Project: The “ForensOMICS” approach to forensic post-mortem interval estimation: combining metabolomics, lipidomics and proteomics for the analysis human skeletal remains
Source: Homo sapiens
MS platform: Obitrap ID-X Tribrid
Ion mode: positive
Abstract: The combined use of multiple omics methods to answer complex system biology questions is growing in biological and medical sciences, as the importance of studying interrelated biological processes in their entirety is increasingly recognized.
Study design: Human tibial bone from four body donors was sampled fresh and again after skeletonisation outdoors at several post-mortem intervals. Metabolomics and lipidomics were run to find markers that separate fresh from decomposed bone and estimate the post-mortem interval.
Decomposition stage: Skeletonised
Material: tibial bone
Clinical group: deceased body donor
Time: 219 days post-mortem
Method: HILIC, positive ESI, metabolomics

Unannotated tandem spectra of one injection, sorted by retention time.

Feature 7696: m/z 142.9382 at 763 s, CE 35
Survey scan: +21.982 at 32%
Large (above 40% of base peak): 52.048,53.553,61.623,63.382,66.127,67.019,68.718,69.111,71.513,84.823,87.552,97.076,133.665,136.262

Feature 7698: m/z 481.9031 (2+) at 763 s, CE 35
Medium (10-40%): 108.213,125.372,134.529,138.377,188.400,214.301,268.941,453.948,563.270,742.584
Large (above 40% of base peak): 173.456,173.466,269.925,366.910

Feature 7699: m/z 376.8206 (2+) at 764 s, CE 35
Medium (10-40%): 142.938,168.094,234.748,256.717,257.768,380.769,420.346,569.025,600.206,653.734
Large (above 40% of base peak): 173.461,198.896,296.863,608.802

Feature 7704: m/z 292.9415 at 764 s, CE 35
Medium (10-40%): 64.600,71.239,83.278,91.880,101.059,171.174
Large (above 40% of base peak): 173.462

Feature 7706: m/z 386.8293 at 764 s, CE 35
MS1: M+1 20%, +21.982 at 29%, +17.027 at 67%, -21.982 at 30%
Medium (10-40%): 81.110,212.791,376.287,378.286
Large (above 40% of base peak): 208.904

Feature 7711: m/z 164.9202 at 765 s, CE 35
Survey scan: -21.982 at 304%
Large (above 40% of base peak): 57.956,89.955,113.125,132.148,133.059,141.099,146.866,152.093

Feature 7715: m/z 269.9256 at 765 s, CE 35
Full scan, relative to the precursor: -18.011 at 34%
Medium (10-40%): 58.816,69.166,155.103,190.424,249.602,257.758
Large (above 40% of base peak): 173.462

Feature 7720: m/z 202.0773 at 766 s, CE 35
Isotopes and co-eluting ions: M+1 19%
Small (below 10%): 140.915,149.035,158.106,175.969,191.933
Large (above 40% of base peak): 202.077

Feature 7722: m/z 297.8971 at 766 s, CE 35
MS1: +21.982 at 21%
Large (above 40% of base peak): 69.988,87.044,93.906,127.971,197.004

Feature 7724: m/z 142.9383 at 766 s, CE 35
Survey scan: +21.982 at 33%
Large (above 40% of base peak): 50.466,53.477,56.361,58.016,62.012,68.481,76.634,81.377,81.656

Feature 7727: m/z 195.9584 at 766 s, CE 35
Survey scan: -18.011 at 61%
Large (above 40% of base peak): 60.744,61.218,100.369,100.373,116.841,121.535,124.642,173.456,173.463

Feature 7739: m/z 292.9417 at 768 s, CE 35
Medium (10-40%): 77.984
Large (above 40% of base peak): 101.059,175.785,270.167

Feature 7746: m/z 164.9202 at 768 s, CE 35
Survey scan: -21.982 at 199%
Large (above 40% of base peak): 53.363,57.581,58.830,89.002,93.157,106.512,147.343,147.350,147.361,147.370,147.379,147.389,147.416,164.920

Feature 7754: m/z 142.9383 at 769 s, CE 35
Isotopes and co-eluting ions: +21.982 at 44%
Large (above 40% of base peak): 50.405,59.533,68.049,78.502,81.162,90.076,97.076,101.535,102.607,140.508

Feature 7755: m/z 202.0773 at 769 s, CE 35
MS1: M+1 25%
Small (below 10%): 59.086,113.146,184.832
Large (above 40% of base peak): 202.077

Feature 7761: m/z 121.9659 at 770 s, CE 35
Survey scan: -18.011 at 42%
Large (above 40% of base peak): 62.929,80.070,94.065,105.069

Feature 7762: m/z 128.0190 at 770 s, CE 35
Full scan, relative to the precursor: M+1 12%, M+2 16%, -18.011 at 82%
Large (above 40% of base peak): 53.535,54.099,63.604,69.093,69.112,88.944,91.871

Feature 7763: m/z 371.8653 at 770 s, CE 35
Large (above 40% of base peak): 89.059,129.054,133.086,203.079,274.881,354.042

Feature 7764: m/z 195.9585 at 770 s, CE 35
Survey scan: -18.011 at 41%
Large (above 40% of base peak): 57.911,73.028,92.964,127.160,152.955,160.092

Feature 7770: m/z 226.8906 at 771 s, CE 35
Medium (10-40%): 53.037,118.025,128.896
Large (above 40% of base peak): 100.112

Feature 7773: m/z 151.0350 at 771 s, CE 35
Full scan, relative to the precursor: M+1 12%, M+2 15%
Small (below 10%): 87.993,100.024,106.004,125.011,125.038,148.027
Medium (10-40%): 70.979,84.011,112.006,120.032
Large (above 40% of base peak): 88.990,102.022,107.000,130.016

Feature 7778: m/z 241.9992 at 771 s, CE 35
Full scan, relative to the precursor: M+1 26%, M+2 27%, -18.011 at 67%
Small (below 10%): 58.054,59.006,153.009,186.009,236.958
Medium (10-40%): 84.959,134.998,162.994,190.988,214.004,241.999
Large (above 40% of base peak): 218.983

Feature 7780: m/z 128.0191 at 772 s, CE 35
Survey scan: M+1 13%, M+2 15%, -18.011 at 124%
Medium (10-40%): 61.075,87.953,87.993,105.003,106.004
Large (above 40% of base peak): 119.030,119.035

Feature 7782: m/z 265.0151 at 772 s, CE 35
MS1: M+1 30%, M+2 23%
Small (below 10%): 98.977,116.988,144.983,153.009,182.962,214.004,223.988
Medium (10-40%): 134.998,162.993,172.978,190.988,241.999
Large (above 40% of base peak): 200.972,218.983

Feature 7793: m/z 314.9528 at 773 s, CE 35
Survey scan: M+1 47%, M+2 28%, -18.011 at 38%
Medium (10-40%): 59.920,68.314,69.944,70.842,71.253,72.649,83.362,94.615,260.749
Large (above 40% of base peak): 173.459

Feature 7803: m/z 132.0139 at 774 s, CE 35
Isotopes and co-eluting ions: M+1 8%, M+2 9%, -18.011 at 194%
Medium (10-40%): 53.191,60.183,62.813,112.484,116.254
Large (above 40% of base peak): 86.096,104.019

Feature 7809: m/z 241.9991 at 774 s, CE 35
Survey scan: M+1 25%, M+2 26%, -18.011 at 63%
Small (below 10%): 98.978,153.009,169.176,218.947,241.999
Medium (10-40%): 84.959,116.988,134.999,144.983,162.993,172.978
Large (above 40% of base peak): 190.988,200.973,218.983

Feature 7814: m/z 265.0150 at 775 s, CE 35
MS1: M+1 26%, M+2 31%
Small (below 10%): 98.977,116.988,144.983,153.009,182.962,214.004,223.989
Medium (10-40%): 134.999,162.993,172.978,190.988,241.999
Large (above 40% of base peak): 200.973,218.983

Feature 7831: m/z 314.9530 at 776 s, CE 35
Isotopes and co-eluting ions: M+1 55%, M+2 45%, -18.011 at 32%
Large (above 40% of base peak): 60.999,88.879,231.835,277.198

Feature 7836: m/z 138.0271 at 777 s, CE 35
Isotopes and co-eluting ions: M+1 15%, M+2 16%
Medium (10-40%): 52.398,53.216,56.541,61.288,61.543
Large (above 40% of base peak): 65.011,115.011

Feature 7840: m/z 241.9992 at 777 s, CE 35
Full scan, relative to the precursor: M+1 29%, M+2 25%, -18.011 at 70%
Medium (10-40%): 84.959,116.988,134.998,162.993,190.988,200.973,218.948
Large (above 40% of base peak): 218.983

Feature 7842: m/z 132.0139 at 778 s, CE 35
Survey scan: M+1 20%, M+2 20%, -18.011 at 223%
Medium (10-40%): 51.536,58.520,58.696,75.486,75.945,83.900,118.745
Large (above 40% of base peak): 86.096

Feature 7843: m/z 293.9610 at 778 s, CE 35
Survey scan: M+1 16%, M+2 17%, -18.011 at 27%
Large (above 40% of base peak): 57.184,58.477,64.689,65.324,66.445,72.305,76.240,141.221,147.340,147.348,147.359,147.368,173.458,173.465

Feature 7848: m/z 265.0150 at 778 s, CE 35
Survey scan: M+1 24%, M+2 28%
Small (below 10%): 98.977,116.988,144.983,153.009,182.962,214.004,223.989
Medium (10-40%): 134.998,162.993,172.978,190.988,200.973,241.999
Large (above 40% of base peak): 218.983

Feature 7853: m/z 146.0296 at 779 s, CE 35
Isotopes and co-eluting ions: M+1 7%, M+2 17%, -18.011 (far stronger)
Medium (10-40%): 78.966,86.079,122.969
Large (above 40% of base peak): 62.929,86.060,87.063,121.966

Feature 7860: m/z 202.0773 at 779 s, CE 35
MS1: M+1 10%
Small (below 10%): 81.068,123.127,196.858
Large (above 40% of base peak): 202.077

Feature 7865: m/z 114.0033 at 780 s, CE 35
Medium (10-40%): 92.996
Large (above 40% of base peak): 68.049,104.019,105.003

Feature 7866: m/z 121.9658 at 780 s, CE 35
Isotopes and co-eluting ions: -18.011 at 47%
Large (above 40% of base peak): 54.460,75.472,79.575,89.947,93.057,96.821,114.565

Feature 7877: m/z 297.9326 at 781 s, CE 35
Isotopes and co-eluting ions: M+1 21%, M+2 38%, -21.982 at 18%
Large (above 40% of base peak): 87.044,88.031,89.059,165.879,187.953,207.983,227.048,248.752

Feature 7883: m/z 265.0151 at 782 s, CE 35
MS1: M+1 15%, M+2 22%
Small (below 10%): 116.988,143.818,144.983,222.783,241.999
Medium (10-40%): 134.998,162.993,172.977,200.972
Large (above 40% of base peak): 190.988,218.983

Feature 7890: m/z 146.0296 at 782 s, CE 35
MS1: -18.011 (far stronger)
Medium (10-40%): 57.903,85.103,103.967,121.966
Large (above 40% of base peak): 62.929,86.060,87.063

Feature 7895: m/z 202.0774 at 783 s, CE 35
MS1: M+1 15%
Small (below 10%): 66.038,87.007
Large (above 40% of base peak): 202.077

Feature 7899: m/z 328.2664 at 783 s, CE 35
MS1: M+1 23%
Medium (10-40%): 65.032,68.055,73.049,75.026,89.059,107.120,117.073,314.332
Large (above 40% of base peak): 93.036,98.984

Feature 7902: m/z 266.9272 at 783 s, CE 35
Large (above 40% of base peak): 59.968,62.056,79.070,176.967

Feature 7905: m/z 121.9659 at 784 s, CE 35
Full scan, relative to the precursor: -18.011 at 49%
Medium (10-40%): 105.892
Large (above 40% of base peak): 61.091,80.049,93.057,94.065

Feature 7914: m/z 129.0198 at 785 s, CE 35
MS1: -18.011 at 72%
Large (above 40% of base peak): 52.477,55.278,58.787,59.061,63.897,69.247

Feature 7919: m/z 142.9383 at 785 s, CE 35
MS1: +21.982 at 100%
Large (above 40% of base peak): 51.986,52.527,55.598,69.224,75.738,103.771,108.376,112.206,134.744,137.682

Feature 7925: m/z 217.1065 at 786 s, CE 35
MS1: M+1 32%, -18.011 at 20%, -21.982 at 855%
Large (above 40% of base peak): 83.049,113.059,148.933,152.047,155.070,173.081,199.095,217.105

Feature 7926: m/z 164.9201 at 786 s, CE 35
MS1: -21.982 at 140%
Medium (10-40%): 64.095,70.276,117.928,147.381
Large (above 40% of base peak): 98.452,118.077,141.718,147.334,147.344,147.353,147.363,147.372,162.721

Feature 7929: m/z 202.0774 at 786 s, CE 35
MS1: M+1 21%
Small (below 10%): 62.944,72.911,119.063,129.922,146.003,149.911
Large (above 40% of base peak): 202.077

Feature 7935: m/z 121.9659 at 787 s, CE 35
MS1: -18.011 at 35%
Large (above 40% of base peak): 53.083,62.929,71.011,94.065,107.108

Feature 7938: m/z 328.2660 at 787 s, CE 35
Medium (10-40%): 75.026,89.059,102.947,168.095,187.150,195.148,197.926,304.229,318.331
Large (above 40% of base peak): 93.036,98.984,117.073

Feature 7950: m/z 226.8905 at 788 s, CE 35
Medium (10-40%): 89.881,154.803,172.123,194.800
Large (above 40% of base peak): 100.112

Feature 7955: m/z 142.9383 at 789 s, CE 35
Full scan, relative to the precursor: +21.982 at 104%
Large (above 40% of base peak): 86.025,119.064,124.835,127.008,136.174

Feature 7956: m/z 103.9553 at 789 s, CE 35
Medium (10-40%): 69.081
Large (above 40% of base peak): 58.065,62.929

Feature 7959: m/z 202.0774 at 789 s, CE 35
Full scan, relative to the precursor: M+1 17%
Small (below 10%): 73.023,129.000,151.855,174.213,176.172
Large (above 40% of base peak): 202.077

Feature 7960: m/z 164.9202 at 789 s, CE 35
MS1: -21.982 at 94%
Large (above 40% of base peak): 51.190,51.815,62.129,63.620,70.931,72.959,74.544,79.760,87.132,156.455,164.920

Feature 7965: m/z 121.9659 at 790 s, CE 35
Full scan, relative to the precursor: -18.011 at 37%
Large (above 40% of base peak): 70.013,73.091,80.049,87.985,101.892

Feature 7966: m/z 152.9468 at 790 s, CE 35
Medium (10-40%): 57.078,63.075,70.979,80.049,112.006,116.924,120.032,133.987
Large (above 40% of base peak): 88.990,102.022,107.000,130.016

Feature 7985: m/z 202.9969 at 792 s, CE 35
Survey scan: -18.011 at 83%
Medium (10-40%): 79.009,82.014,94.054,95.112,118.033,133.026,165.890
Large (above 40% of base peak): 100.024,179.980

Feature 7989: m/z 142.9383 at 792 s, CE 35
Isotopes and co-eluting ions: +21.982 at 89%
Large (above 40% of base peak): 52.361,56.501,61.794,84.603,95.367,124.536

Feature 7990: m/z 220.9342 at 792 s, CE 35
Medium (10-40%): 121.028,166.065,201.046
Large (above 40% of base peak): 90.976

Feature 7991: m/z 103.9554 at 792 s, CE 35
Medium (10-40%): 56.019
Large (above 40% of base peak): 58.065,60.081,62.929

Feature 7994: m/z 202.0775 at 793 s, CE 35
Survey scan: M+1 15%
Small (below 10%): 67.151,76.609,122.470,151.997
Medium (10-40%): 173.462
Large (above 40% of base peak): 202.077

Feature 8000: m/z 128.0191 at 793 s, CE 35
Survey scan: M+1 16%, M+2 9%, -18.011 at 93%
Large (above 40% of base peak): 53.058,89.022,118.034,123.841

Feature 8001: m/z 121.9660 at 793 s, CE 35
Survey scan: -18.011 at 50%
Large (above 40% of base peak): 55.999,62.929

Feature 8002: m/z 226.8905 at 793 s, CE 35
Medium (10-40%): 68.009,72.103,90.976,180.957
Large (above 40% of base peak): 100.112

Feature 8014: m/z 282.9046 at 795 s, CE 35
Medium (10-40%): 79.032,112.992
Large (above 40% of base peak): 89.059,141.948

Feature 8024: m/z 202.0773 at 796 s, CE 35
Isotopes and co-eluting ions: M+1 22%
Small (below 10%): 86.064,121.845,186.111
Large (above 40% of base peak): 202.077

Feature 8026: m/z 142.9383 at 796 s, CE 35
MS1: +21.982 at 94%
Large (above 40% of base peak): 66.302,66.766,88.596,103.987,119.189,124.225,130.235

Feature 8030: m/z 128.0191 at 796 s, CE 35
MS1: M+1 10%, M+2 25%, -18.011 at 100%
Large (above 40% of base peak): 58.635,58.810,59.424,64.186,78.413,81.455,86.955,90.598,96.485,98.512,105.681

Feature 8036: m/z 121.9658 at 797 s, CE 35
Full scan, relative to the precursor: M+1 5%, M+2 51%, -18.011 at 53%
Large (above 40% of base peak): 62.929,65.082,79.054,79.899,93.057,111.026

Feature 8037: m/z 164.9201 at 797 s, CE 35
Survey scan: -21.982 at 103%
Large (above 40% of base peak): 72.024,122.899,155.048,164.920

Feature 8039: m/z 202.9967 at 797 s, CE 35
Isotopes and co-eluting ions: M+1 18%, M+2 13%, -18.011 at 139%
Medium (10-40%): 53.933,82.013,133.952,200.115,200.126
Large (above 40% of base peak): 100.024,179.981

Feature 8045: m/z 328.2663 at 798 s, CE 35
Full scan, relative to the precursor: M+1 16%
Medium (10-40%): 75.026,100.023,117.073,141.071,203.844,304.229,322.748
Large (above 40% of base peak): 93.036,98.984

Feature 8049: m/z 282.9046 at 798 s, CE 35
Large (above 40% of base peak): 63.945,89.059,114.838,133.085,134.096,137.856

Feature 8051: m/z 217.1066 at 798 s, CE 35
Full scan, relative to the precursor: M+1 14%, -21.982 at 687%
Large (above 40% of base peak): 55.054,83.049,91.051,105.938,111.044,155.070,158.904,173.080,210.039,217.104

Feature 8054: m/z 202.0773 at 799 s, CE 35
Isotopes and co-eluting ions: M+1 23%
Small (below 10%): 55.083,58.937,86.878,151.812,195.057
Large (above 40% of base peak): 202.077

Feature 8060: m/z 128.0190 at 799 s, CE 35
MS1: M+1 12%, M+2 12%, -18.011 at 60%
Large (above 40% of base peak): 52.442,56.339,60.463,63.980,77.548,82.065,84.938

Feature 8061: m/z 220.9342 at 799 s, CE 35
Medium (10-40%): 77.920,124.080,149.071,150.034
Large (above 40% of base peak): 90.976

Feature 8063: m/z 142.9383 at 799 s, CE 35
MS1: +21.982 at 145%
Large (above 40% of base peak): 105.636,136.624

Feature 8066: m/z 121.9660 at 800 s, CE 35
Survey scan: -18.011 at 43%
Large (above 40% of base peak): 53.004,53.017,93.057

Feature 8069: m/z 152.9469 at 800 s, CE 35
Medium (10-40%): 120.031,129.906
Large (above 40% of base peak): 88.990,102.021,107.000,130.016

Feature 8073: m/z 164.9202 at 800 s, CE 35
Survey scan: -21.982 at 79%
Large (above 40% of base peak): 56.900,60.867,62.818,71.457,72.568,80.505,82.839,104.069,110.283,145.245,145.458,149.021

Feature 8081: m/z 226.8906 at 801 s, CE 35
Medium (10-40%): 55.446,64.718,65.631,75.520,91.799,98.152,148.265,168.487
Large (above 40% of base peak): 100.112,147.345,147.355,147.364,147.373,173.462

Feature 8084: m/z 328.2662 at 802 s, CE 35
Medium (10-40%): 70.032,75.026,89.059,117.072,199.812
Large (above 40% of base peak): 93.036,98.984

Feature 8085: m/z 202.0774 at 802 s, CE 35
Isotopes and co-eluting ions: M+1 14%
Small (below 10%): 55.465,68.031,85.536,87.525,106.301,127.944
Medium (10-40%): 173.464
Large (above 40% of base peak): 202.077

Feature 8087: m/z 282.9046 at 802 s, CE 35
Medium (10-40%): 58.008,84.959,87.086,104.944,151.842,171.811
Large (above 40% of base peak): 89.059,133.085

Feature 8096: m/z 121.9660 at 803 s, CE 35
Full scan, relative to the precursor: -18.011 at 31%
Large (above 40% of base peak): 60.941,62.929,80.049

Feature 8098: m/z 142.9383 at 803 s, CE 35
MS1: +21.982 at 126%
Large (above 40% of base peak): 50.525,51.292,59.570,61.228,61.865,62.273,65.075,77.355,84.093,85.796,87.146,97.795,101.909,123.411

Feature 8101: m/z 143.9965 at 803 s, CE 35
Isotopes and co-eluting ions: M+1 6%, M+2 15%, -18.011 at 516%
Medium (10-40%): 57.935,61.013,79.055,129.134
Large (above 40% of base peak): 84.959,98.096,102.970
